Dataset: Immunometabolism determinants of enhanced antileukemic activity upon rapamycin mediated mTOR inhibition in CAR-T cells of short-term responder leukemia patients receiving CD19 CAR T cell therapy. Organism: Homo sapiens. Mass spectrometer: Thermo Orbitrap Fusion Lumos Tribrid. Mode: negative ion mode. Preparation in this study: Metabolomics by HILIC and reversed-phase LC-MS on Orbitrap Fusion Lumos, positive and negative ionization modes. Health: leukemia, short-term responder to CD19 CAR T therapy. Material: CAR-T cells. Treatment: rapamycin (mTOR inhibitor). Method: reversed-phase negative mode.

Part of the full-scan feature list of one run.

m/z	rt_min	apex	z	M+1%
144.9236	1.17	5.2e5	-	-
370.0883	1.17	5.0e5	-	-
251.9891	1.17	4.8e5	-	-
100.9336	1.17	4.6e5	-	-
245.9709	1.17	4.1e5	-	-
114.9341	1.17	4.1e5	-	-
374.0313	1.17	2.9e5	-	-
543.1629	1.17	2.7e5	-	-
139.9846	1.17	2.5e5	-	-
118.9269	1.17	2.3e5	-	-
147.0428	1.17	1.4e5	-	-
346.0909	1.17	1.2e5	-	-
225.9864	1.17	7.9e4	-	-
129.0193	1.17	7.8e4	-	-
363.9819	1.18	6.1e5	-	-
277.0329	1.18	5.8e5	-	-
461.9025	1.18	5.4e5	-	-
183.9707	1.18	3.7e5	-	-
270.0654	1.18	2.9e5	-	-
334.0078	1.18	2.8e5	-	-
525.9780	1.18	2.7e5	-	-
307.1151	1.18	2.2e5	-	-
477.0098	1.18	1.5e5	-	-
181.9661	1.18	1.4e5	-	-
301.0540	1.18	1.1e5	-	-
206.0016	1.18	1.1e5	-	-
652.8011	1.19	6.8e5	-	-
475.9899	1.19	5.9e5	-	-
142.9752	1.19	5.3e5	-	-
465.7942	1.19	5.0e5	1	33
316.8540	1.19	4.9e5	-	-
378.0128	1.19	4.5e5	-	-
384.0374	1.19	4.3e5	-	-
576.8055	1.19	4.2e5	-	-
595.9491	1.19	3.7e5	-	-
218.0354	1.19	3.5e5	-	-
445.0537	1.19	3.4e5	-	-
417.9387	1.19	3.1e5	-	-
204.0045	1.19	3.1e5	-	-
691.9678	1.19	3.0e5	-	-
537.8972	1.19	2.9e5	-	-
186.9652	1.19	2.9e5	-	-
789.9440	1.19	2.9e5	-	-
472.8204	1.19	2.8e5	-	-
674.7828	1.19	2.8e5	-	-
231.8635	1.19	2.6e5	-	-
570.7970	1.19	2.5e5	-	-
573.9665	1.19	2.3e5	-	-
772.7592	1.19	2.3e5	-	-
683.7303	1.19	2.1e5	-	-
668.7743	1.19	2.1e5	-	-
585.7533	1.19	2.0e5	-	-
412.0318	1.19	2.0e5	-	-
312.0258	1.19	1.8e5	-	-
693.9253	1.19	1.8e5	-	-
414.8313	1.19	1.8e5	-	-
601.9738	1.19	1.8e5	-	-
279.0487	1.19	1.7e5	-	-
482.0145	1.19	1.7e5	-	-
178.8843	1.19	1.7e5	-	-
579.9916	1.19	1.6e5	-	-
346.8431	1.19	1.4e5	-	-
220.0326	1.19	1.2e5	-	-
705.7115	1.19	1.1e5	-	-
696.7655	1.19	1.0e5	-	-
338.8919	1.19	1.0e5	-	-
700.9155	1.19	9.5e4	-	-
233.8605	1.19	9.0e4	-	-
344.0189	1.19	8.1e4	-	-
383.8093	1.20	6.4e5	-	-
428.8567	1.20	5.8e5	-	-
648.0045	1.20	5.6e5	-	-
541.7894	1.20	5.6e5	-	-
352.8617	1.20	5.4e5	-	-
296.8951	1.20	5.0e5	-	-
563.7712	1.20	5.0e5	1	32
450.8387	1.20	5.0e5	-	-
608.8373	1.20	4.7e5	-	-
403.7942	1.20	4.7e5	1	20
728.7961	1.20	4.7e5	-	-
639.7668	1.20	4.4e5	-	-
548.8152	1.20	4.4e5	-	-
750.7774	1.20	4.0e5	-	-
767.9626	1.20	3.9e5	-	-
284.8430	1.20	3.8e5	-	-
394.8464	1.20	3.3e5	-	-
661.7489	1.20	2.7e5	-	-
283.8350	1.20	2.7e5	-	-
446.8209	1.20	2.6e5	-	-
316.9099	1.20	2.5e5	-	-
289.0334	1.20	2.5e5	-	-
276.8844	1.20	2.4e5	-	-
759.7252	1.20	2.4e5	-	-
356.9999	1.20	2.3e5	-	-
294.9280	1.20	1.8e5	-	-
414.8873	1.20	1.8e5	-	-
526.8325	1.20	1.8e5	-	-
218.9329	1.20	1.7e5	-	-
256.8765	1.20	1.6e5	-	-
384.8198	1.20	1.5e5	-	-
706.8140	1.20	1.5e5	-	-
241.0123	1.20	1.4e5	-	-
857.7024	1.20	1.2e5	-	-
848.7539	1.20	1.2e5	-	-
826.7728	1.20	1.2e5	-	-
343.7912	1.20	1.1e5	-	-
737.7437	1.20	1.1e5	-	-
646.2843	1.20	1.1e5	-	-
290.8616	1.20	1.1e5	-	-
586.3044	1.20	1.0e5	-	-
319.0441	1.20	1.0e5	-	-
410.8207	1.20	9.2e4	-	-
499.3180	1.20	8.8e4	-	-
879.6838	1.20	8.7e4	-	-
448.8164	1.20	8.7e4	-	-
468.8029	1.20	8.5e4	-	-
267.8214	1.20	8.2e4	-	-
200.9219	1.20	7.8e4	-	-
378.9818	1.20	7.5e4	-	-
566.7794	1.20	7.4e4	-	-
308.0993	1.21	4.1e5	1	14
252.9055	1.21	4.0e5	-	-
170.9025	1.21	3.4e5	-	-
488.8779	1.21	2.6e5	-	-
286.8425	1.21	2.1e5	-	-
212.8873	1.21	2.0e5	-	-
341.7942	1.21	1.6e5	-	-
172.8997	1.21	1.6e5	-	-
406.0764	1.21	1.4e5	-	-
138.9149	1.21	1.3e5	-	-
254.9025	1.21	1.2e5	-	-
379.8169	1.21	1.2e5	-	-
317.8166	1.21	1.0e5	-	-
537.3161	1.21	1.0e5	-	-
406.8019	1.21	9.5e4	-	-
290.9664	1.21	9.4e4	-	-
354.8510	1.21	8.4e4	-	-
428.0584	1.21	8.0e4	-	-
124.9647	1.21	7.9e4	-	-
235.8323	1.22	6.1e5	-	-
268.9836	1.22	3.2e5	-	-
259.8587	1.22	2.2e5	-	-
233.0071	1.22	1.7e5	-	-
470.7006	1.22	1.7e5	-	-
323.8061	1.22	1.6e5	-	-
288.8397	1.22	1.2e5	-	-
237.8295	1.22	9.8e4	-	-
234.8354	1.22	9.3e4	-	-
138.9849	1.22	8.9e4	-	-
195.0452	1.23	3.2e5	-	-
138.8902	1.23	2.2e5	-	-
179.8923	1.23	2.1e5	-	-
191.0202	1.23	1.5e5	-	-
198.8661	1.23	1.3e5	-	-
110.8993	1.24	9.6e4	-	-
166.8357	1.24	8.6e4	-	-
345.0804	1.25	2.7e5	-	-
151.8745	1.25	2.4e5	-	-
208.8118	1.25	1.3e5	-	-
154.8692	1.26	5.6e5	1	6
175.8402	1.26	3.2e5	-	-
169.8344	1.26	2.9e5	-	-
229.0124	1.26	2.6e5	-	-
167.8370	1.26	2.3e5	-	-
195.7994	1.26	1.9e5	-	-
225.8291	1.26	1.9e5	-	-
210.8089	1.26	1.7e5	-	-
171.8318	1.26	1.6e5	-	-
213.8030	1.26	1.6e5	-	-
219.8393	1.26	1.3e5	-	-
255.8162	1.26	1.3e5	-	-
446.6748	1.26	1.3e5	-	-
212.8060	1.26	9.4e4	-	-
263.8027	1.26	8.3e4	-	-
173.8432	1.27	3.0e5	-	-
425.0821	1.27	2.5e5	1	19
178.8343	1.27	1.2e5	-	-
444.6780	1.27	1.0e5	-	-
177.8373	1.27	9.2e4	-	-
108.9022	1.28	1.3e5	-	-
239.7613	1.28	7.8e4	-	-
274.1052	1.29	2.1e5	-	-
243.7559	1.29	1.1e5	-	-
206.8703	1.29	9.0e4	-	-
390.7347	1.29	8.5e4	-	-
181.8394	1.30	3.5e5	-	-
170.8481	1.30	1.8e5	-	-
241.7587	1.30	1.6e5	-	-
159.8792	1.30	1.1e5	-	-
203.7993	1.31	5.5e5	-	-
125.8735	1.31	4.9e5	-	-
161.8503	1.31	3.3e5	-	-
316.7084	1.31	3.1e5	1	10
199.8159	1.31	2.0e5	-	-
314.7116	1.31	2.0e5	-	-
197.8222	1.31	1.8e5	-	-
158.8472	1.31	1.8e5	-	-
195.8257	1.31	1.5e5	-	-
197.8253	1.31	1.1e5	-	-
199.8189	1.31	9.2e4	-	-
